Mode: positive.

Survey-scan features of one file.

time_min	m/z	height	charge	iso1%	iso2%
1.29	282.043	5.6e0	-	-	-
1.31	146.956	1.3e1	-	-	-
1.33	700.049	1.3e1	-	-	-
1.34	182.963	1.5e1	-	-	-
1.36	221.089	1.4e1	-	-	-
1.36	203.975	1.2e1	-	-	-
1.38	142.995	1.9e1	-	-	-
1.38	128.950	1.0e1	-	-	-
1.39	154.964	1.4e1	-	-	-
1.48	453.024	1.8e1	-	-	-
1.48	484.987	1.8e1	-	-	-
1.48	148.061	1.3e1	-	-	-
1.50	253.961	1.6e1	-	-	-
1.50	323.921	1.2e1	-	-	-
1.50	114.035	1.2e1	-	-	-
1.53	104.108	1.1e1	-	-	-
1.55	127.042	1.0e1	-	-	-
1.56	221.088	1.0e1	-	-	-
1.58	223.067	1.1e1	-	-	-
1.60	298.092	1.3e1	-	-	-
1.62	133.974	7.1e0	-	-	-
1.63	247.042	1.4e1	-	-	-
1.65	182.961	1.5e1	-	-	-
1.65	117.017	1.4e1	-	-	-
1.65	396.995	1.2e1	-	-	-
1.67	279.033	4.6e0	-	-	-
1.68	147.077	1.6e1	-	-	-
1.70	108.961	7.1e0	-	-	-
1.72	137.966	1.8e1	-	-	-
1.72	144.969	1.6e1	-	-	-
1.72	201.982	1.2e1	-	-	-
1.72	103.962	9.1e0	-	-	-
1.75	104.106	1.0e1	-	-	-
1.75	103.967	9.1e0	-	-	-
1.75	273.891	4.1e0	-	-	-
1.77	108.965	1.2e1	-	-	-
1.77	128.958	1.1e1	-	-	-
1.77	146.070	1.1e1	-	-	-
1.77	156.978	8.1e0	-	-	-
1.77	102.960	6.1e0	-	-	-
1.77	113.941	5.1e0	-	-	-
1.79	495.975	1.6e1	-	-	-
1.80	110.980	8.1e0	-	-	-
1.82	124.006	1.4e1	-	-	-
1.84	147.952	1.7e1	-	-	-
1.84	135.973	1.0e1	-	-	-
1.84	119.964	6.1e0	-	-	-
1.85	100.963	1.2e1	-	-	-
1.85	275.562	1.0e1	-	-	-
1.89	355.070	1.7e1	-	-	-
1.89	130.970	1.7e1	-	-	-
1.89	495.967	1.2e1	-	-	-
1.89	178.990	1.0e1	-	-	-
1.89	147.078	7.1e0	-	-	-
1.89	241.158	5.0e0	-	-	-
1.90	125.969	1.5e1	-	-	-
1.99	145.052	1.9e1	-	-	-
2.02	358.112	5.1e0	-	-	-
2.04	128.953	1.6e1	-	-	-
2.04	113.941	1.0e1	-	-	-
2.04	496.120	8.1e0	-	-	-
2.04	288.847	5.1e0	-	-	-
2.06	155.972	7.1e0	-	-	-
2.07	147.954	1.8e1	-	-	-
2.07	103.964	1.3e1	-	-	-
2.11	179.066	8.1e0	-	-	-
2.11	223.058	7.1e0	-	-	-
2.13	101.010	1.5e1	-	-	-
2.13	613.165	7.1e0	-	-	-
2.13	195.998	3.0e0	-	-	-
2.18	341.893	6.1e0	-	-	-
2.21	135.972	1.5e1	-	-	-
2.23	185.987	1.3e1	-	-	-
2.23	102.509	6.9e0	-	-	-
2.24	187.982	9.1e0	-	-	-
2.24	326.861	8.1e0	-	-	-
2.24	146.953	7.1e0	-	-	-
2.30	109.972	9.1e0	-	-	-
2.31	130.968	1.3e1	-	-	-
2.31	144.965	1.2e1	-	-	-
2.31	493.968	6.1e0	-	-	-
2.31	102.972	6.1e0	-	-	-
2.33	178.996	9.6e0	-	-	-
2.35	281.054	1.2e1	-	-	-
2.35	132.102	4.1e0	-	-	-
2.36	118.952	5.1e0	-	-	-
2.36	301.886	4.1e0	-	-	-
2.36	102.092	3.0e0	-	-	-
2.38	100.961	1.1e1	-	-	-
2.38	145.057	8.1e0	-	-	-
2.40	155.969	7.1e0	-	-	-
2.40	201.010	5.1e0	-	-	-
2.41	243.888	6.1e0	-	-	-
2.43	130.969	1.3e1	-	-	-
2.43	108.960	1.3e1	-	-	-
2.45	294.855	5.1e0	-	-	-
2.47	147.953	1.6e1	-	-	-
2.48	118.963	8.2e0	-	-	-
2.48	108.516	6.1e0	-	-	-
2.48	183.966	4.1e0	-	-	-
2.50	221.082	6.1e0	-	-	-
2.50	181.933	4.1e0	-	-	-
2.52	153.961	1.0e1	-	-	-
2.52	391.290	9.1e0	-	-	-
2.52	307.584	4.1e0	-	-	-
2.53	223.985	9.1e0	-	-	-
2.53	446.779	5.1e0	-	-	-
2.55	141.991	1.7e1	-	-	-
2.57	128.953	1.5e1	-	-	-
2.58	135.972	1.4e1	-	-	-
2.58	385.117	1.4e1	-	-	-
2.60	109.968	9.0e0	-	-	-
2.62	126.969	1.1e1	-	-	-
2.62	185.927	8.1e0	-	-	-
2.62	179.992	7.1e0	-	-	-
2.62	133.929	5.1e0	-	-	-
2.64	158.080	1.0e1	-	-	-
2.65	119.962	1.3e1	-	-	-
2.65	159.965	7.1e0	-	-	-
2.65	156.971	5.1e0	-	-	-
2.67	178.993	1.6e1	-	-	-
2.67	211.434	7.1e0	-	-	-
2.70	141.987	1.5e1	-	-	-
2.70	103.962	8.1e0	-	-	-
2.70	165.986	4.1e0	-	-	-
2.72	124.960	1.1e1	-	-	-
2.72	223.988	7.1e0	-	-	-
2.74	306.884	1.2e1	-	-	-
2.74	110.979	1.0e1	-	-	-
2.74	158.005	1.0e1	-	-	-
2.75	102.507	1.1e1	-	-	-
2.75	187.926	9.1e0	-	-	-
2.75	261.862	8.1e0	-	-	-
2.75	128.033	5.1e0	-	-	-
2.77	112.956	8.6e0	-	-	-
2.77	153.133	4.1e0	-	-	-
2.79	135.973	1.4e1	-	-	-
2.79	297.868	1.0e1	-	-	-
2.81	124.957	6.1e0	-	-	-
2.86	185.989	8.7e0	-	-	-
2.86	188.985	6.9e0	-	-	-
2.89	130.970	1.8e1	-	-	-
2.91	119.961	1.1e1	-	-	-
2.92	126.971	1.1e1	-	-	-
2.92	386.846	7.1e0	-	-	-
2.92	378.835	6.1e0	-	-	-
2.94	100.957	1.5e1	-	-	-
2.94	102.009	5.1e0	-	-	-
2.96	159.968	1.6e1	-	-	-
2.98	147.952	1.8e1	-	-	-
2.98	128.954	1.5e1	-	-	-
2.98	128.032	7.1e0	-	-	-
2.98	153.959	6.8e0	-	-	-
2.99	178.990	1.3e1	-	-	-
2.99	187.925	1.3e1	-	-	-
2.99	223.069	7.3e0	-	-	-
3.01	124.962	1.2e1	-	-	-
3.01	179.995	5.1e0	-	-	-
3.01	133.928	4.1e0	-	-	-
3.03	281.048	1.2e1	-	-	-
3.03	384.843	9.1e0	-	-	-
3.04	125.961	1.9e1	-	-	-
3.06	103.967	9.1e0	-	-	-
3.06	156.985	7.1e0	-	-	-
3.08	158.008	1.1e1	-	-	-
3.08	118.965	5.7e0	-	-	-
3.08	223.987	5.3e0	-	-	-
3.09	114.976	1.4e1	-	-	-
3.09	116.964	1.2e1	-	-	-
3.09	110.978	1.0e1	-	-	-
3.09	188.433	3.0e0	-	-	-
3.11	130.966	9.1e0	-	-	-
3.13	112.958	7.1e0	-	-	-
3.13	211.434	7.1e0	-	-	-
3.15	126.967	1.0e1	-	-	-
3.15	108.515	8.1e0	-	-	-
3.16	147.953	1.4e1	-	-	-
3.16	298.860	9.1e0	-	-	-
3.16	407.751	4.1e0	-	-	-
3.18	185.985	1.3e1	-	-	-
3.18	109.970	1.0e1	-	-	-
3.18	221.090	9.1e0	-	-	-
3.20	128.954	1.7e1	-	-	-
3.20	156.989	8.1e0	-	-	-
3.20	118.965	7.1e0	-	-	-
3.21	178.994	1.5e1	-	-	-
3.21	268.891	3.0e0	-	-	-
3.23	267.894	1.5e1	-	-	-
3.25	339.823	4.1e0	-	-	-
3.26	103.963	8.1e0	-	-	-
3.26	153.128	7.1e0	-	-	-
3.30	384.840	8.1e0	-	-	-
3.35	303.870	5.1e0	-	-	-
3.37	705.932	1.8e1	-	-	-
3.37	109.969	9.1e0	-	-	-
3.38	127.041	1.1e1	-	-	-
3.40	236.949	1.5e1	-	-	-
3.42	135.972	1.6e1	-	-	-
3.42	153.959	8.1e0	-	-	-
3.44	108.515	1.0e1	-	-	-
3.44	223.989	6.1e0	-	-	-
3.47	243.893	8.1e0	-	-	-
3.49	302.860	1.2e1	-	-	-
3.50	369.123	1.8e1	-	-	-
3.50	178.994	1.4e1	-	-	-
3.50	118.962	9.8e0	-	-	-
3.50	452.794	6.1e0	-	-	-
3.50	299.086	5.1e0	-	-	-
3.52	182.960	1.9e1	-	-	-
3.52	144.992	9.1e0	-	-	-
3.52	171.152	3.0e0	-	-	-
3.54	114.971	1.6e1	-	-	-
3.55	112.956	8.6e0	-	-	-
3.57	187.930	8.1e0	-	-	-
3.57	332.854	7.1e0	-	-	-
3.59	158.002	1.1e1	-	-	-
3.59	185.987	1.0e1	-	-	-
3.59	330.843	7.6e0	-	-	-
3.59	479.760	5.1e0	-	-	-
3.61	103.963	9.1e0	-	-	-
3.61	100.741	3.0e0	-	-	-
3.64	112.962	1.4e1	-	-	-
3.64	149.937	6.6e0	-	-	-
3.66	281.048	1.3e1	-	-	-
3.67	158.000	7.3e0	-	-	-
3.69	298.859	1.1e1	-	-	-
3.69	383.842	8.1e0	-	-	-
3.71	252.863	5.1e0	-	-	-
3.72	126.971	1.3e1	-	-	-
3.72	108.517	1.2e1	-	-	-
3.72	598.115	1.0e1	-	-	-
3.72	113.942	9.2e0	-	-	-
3.74	597.602	1.0e1	-	-	-
3.74	187.924	9.1e0	-	-	-
3.76	128.950	1.5e1	-	-	-
3.76	153.125	1.1e1	-	-	-
3.78	155.973	9.9e0	-	-	-
3.78	696.629	6.1e0	-	-	-
3.79	112.016	1.7e1	-	-	-
3.79	307.079	7.1e0	-	-	-
3.81	281.055	9.1e0	-	-	-
3.81	185.924	8.1e0	-	-	-
3.83	156.984	1.7e1	-	-	-
3.83	141.989	1.3e1	-	-	-
3.83	159.963	9.0e0	-	-	-
3.84	102.009	6.1e0	-	-	-
3.88	108.963	1.6e1	-	-	-
3.88	384.835	7.1e0	-	-	-
3.89	100.960	1.8e1	-	-	-
3.91	380.857	1.3e1	-	-	-
3.93	178.995	1.4e1	-	-	-
3.93	158.004	1.1e1	-	-	-
3.93	301.857	1.0e1	-	-	-
3.95	109.970	1.0e1	-	-	-
3.95	655.130	6.1e0	-	-	-
3.96	125.962	1.6e1	-	-	-
3.96	297.088	1.0e1	-	-	-
3.98	135.970	1.8e1	-	-	-
3.98	145.051	1.3e1	-	-	-
3.98	118.964	8.1e0	-	-	-
3.98	100.053	4.1e0	-	-	-
4.00	116.971	1.4e1	-	-	-
4.00	219.060	7.4e0	-	-	-
4.01	185.987	1.1e1	-	-	-
4.03	119.961	1.8e1	-	-	-
4.03	221.087	5.1e0	-	-	-
4.03	109.515	3.0e0	-	-	-
4.05	128.954	1.6e1	-	-	-
4.05	185.924	9.1e0	-	-	-
4.08	112.957	9.1e0	-	-	-
4.12	113.941	1.2e1	-	-	-
4.12	211.428	5.1e0	-	-	-
4.13	763.577	2.0e1	-	-	-
4.13	281.054	1.5e1	-	-	-
4.13	725.116	1.0e1	-	-	-
4.13	126.969	9.1e0	-	-	-
4.13	102.506	6.1e0	-	-	-
4.13	189.928	5.1e0	-	-	-
4.15	144.028	2.0e1	-	-	-
4.15	709.133	1.9e1	-	-	-
4.15	297.083	1.5e1	-	-	-
4.15	110.977	1.1e1	-	-	-
4.15	382.846	9.1e0	-	-	-
4.15	380.834	8.7e0	-	-	-
4.15	181.929	5.1e0	-	-	-
4.17	128.035	1.1e1	-	-	-
4.18	114.967	2.0e1	-	-	-
4.18	142.991	1.9e1	-	-	-
4.18	149.933	8.3e0	-	-	-
4.20	153.960	1.3e1	-	-	-
4.22	108.519	7.1e0	-	-	-
4.23	128.953	1.7e1	-	-	-
4.25	112.015	1.6e1	-	-	-
4.25	111.971	6.1e0	-	-	-
4.27	100.960	1.3e1	-	-	-
4.27	300.856	1.3e1	-	-	-
4.27	124.958	1.0e1	-	-	-
4.29	710.137	2.0e1	-	-	-
4.29	118.962	9.1e0	-	-	-
4.30	102.508	1.2e1	-	-	-
4.30	117.931	8.2e0	-	-	-
4.30	110.980	7.1e0	-	-	-
4.32	130.969	1.5e1	-	-	-
4.34	109.972	1.2e1	-	-	-
4.34	108.514	1.1e1	-	-	-
4.34	444.086	7.8e0	-	-	-
4.35	135.971	1.7e1	-	-	-
4.35	159.963	1.1e1	-	-	-
4.37	382.827	1.0e1	-	-	-
4.39	267.900	1.7e1	-	-	-
4.39	181.926	9.1e0	-	-	-
4.39	185.923	9.1e0	-	-	-
4.40	108.963	1.6e1	-	-	-
4.40	153.963	9.8e0	-	-	-
4.40	446.776	9.1e0	-	-	-
4.42	187.933	1.5e1	-	-	-
4.42	161.968	1.0e1	-	-	-
4.42	281.055	9.1e0	-	-	-
4.42	236.939	8.7e0	-	-	-
4.44	112.016	1.4e1	-	-	-
4.44	158.006	1.4e1	-	-	-
4.44	108.518	1.1e1	-	-	-
4.44	155.968	9.1e0	-	-	-
4.44	250.861	6.1e0	-	-	-
4.49	128.950	1.6e1	-	-	-
4.49	208.944	6.1e0	-	-	-
4.51	145.052	1.6e1	-	-	-
4.51	102.007	6.1e0	-	-	-
4.51	333.824	5.1e0	-	-	-
4.54	178.991	2.0e1	-	-	-
4.54	128.037	9.1e0	-	-	-
4.56	126.968	1.4e1	-	-	-
4.56	298.856	1.3e1	-	-	-
4.56	146.954	6.1e0	-	-	-
4.57	235.183	1.5e1	-	-	-
4.57	141.989	1.3e1	-	-	-
4.57	1211.277	1.2e1	-	-	-
4.61	110.978	1.1e1	-	-	-
4.61	153.961	9.8e0	-	-	-
4.63	103.971	7.1e0	-	-	-
4.64	130.966	1.7e1	-	-	-
4.64	300.872	1.2e1	-	-	-
4.66	142.990	2.0e1	-	-	-
4.66	267.902	1.4e1	-	-	-
4.66	102.012	6.1e0	-	-	-
4.68	384.844	8.1e0	-	-	-
4.69	116.970	1.2e1	-	-	-
4.69	158.003	1.2e1	-	-	-
4.69	108.514	1.1e1	-	-	-
4.69	313.909	1.0e1	-	-	-
4.71	128.952	1.7e1	-	-	-
4.71	114.973	1.3e1	-	-	-
4.71	183.924	8.1e0	-	-	-
4.73	112.963	1.1e1	-	-	-
4.73	442.773	7.1e0	-	-	-
4.74	108.962	1.9e1	-	-	-
4.74	153.962	1.1e1	-	-	-
4.74	155.965	5.1e0	-	-	-
4.76	124.963	1.3e1	-	-	-
4.76	179.070	8.1e0	-	-	-
4.76	109.515	6.1e0	-	-	-
4.80	177.057	1.9e1	-	-	-
4.80	109.971	1.4e1	-	-	-
4.80	181.930	1.0e1	-	-	-
4.80	235.183	7.1e0	-	-	-
4.85	102.507	1.0e1	-	-	-
4.86	658.909	1.2e1	-	-	-
4.88	326.056	1.6e1	-	-	-
4.88	235.966	1.5e1	-	-	-
4.88	708.129	1.4e1	-	-	-
4.88	155.969	9.1e0	-	-	-
4.90	232.975	1.6e1	-	-	-
4.90	229.974	1.6e1	-	-	-
4.90	391.287	1.1e1	-	-	-
4.95	480.981	1.9e1	-	-	-
4.97	185.978	1.9e1	-	-	-
4.98	158.006	1.3e1	-	-	-
5.03	187.927	1.1e1	-	-	-
5.07	108.514	8.1e0	-	-	-
5.08	112.961	1.2e1	-	-	-
5.10	130.966	1.2e1	-	-	-
5.10	165.990	7.1e0	-	-	-
5.12	211.434	1.0e1	-	-	-
5.12	281.044	8.1e0	-	-	-
5.12	628.614	3.2e0	-	-	-
5.14	297.083	1.1e1	-	-	-
5.15	295.884	9.0e0	-	-	-
5.15	103.964	6.1e0	-	-	-
5.15	378.846	5.1e0	-	-	-
5.17	100.169	5.1e0	-	-	-
5.17	178.034	5.1e0	-	-	-
5.19	128.952	1.7e1	-	-	-
5.19	153.958	1.1e1	-	-	-
5.19	252.865	6.1e0	-	-	-
5.20	233.980	1.2e1	-	-	-
5.22	178.992	1.9e1	-	-	-
5.24	109.513	1.0e1	-	-	-
5.24	102.008	5.9e0	-	-	-
5.24	100.112	3.0e0	-	-	-
5.27	130.970	1.8e1	-	-	-
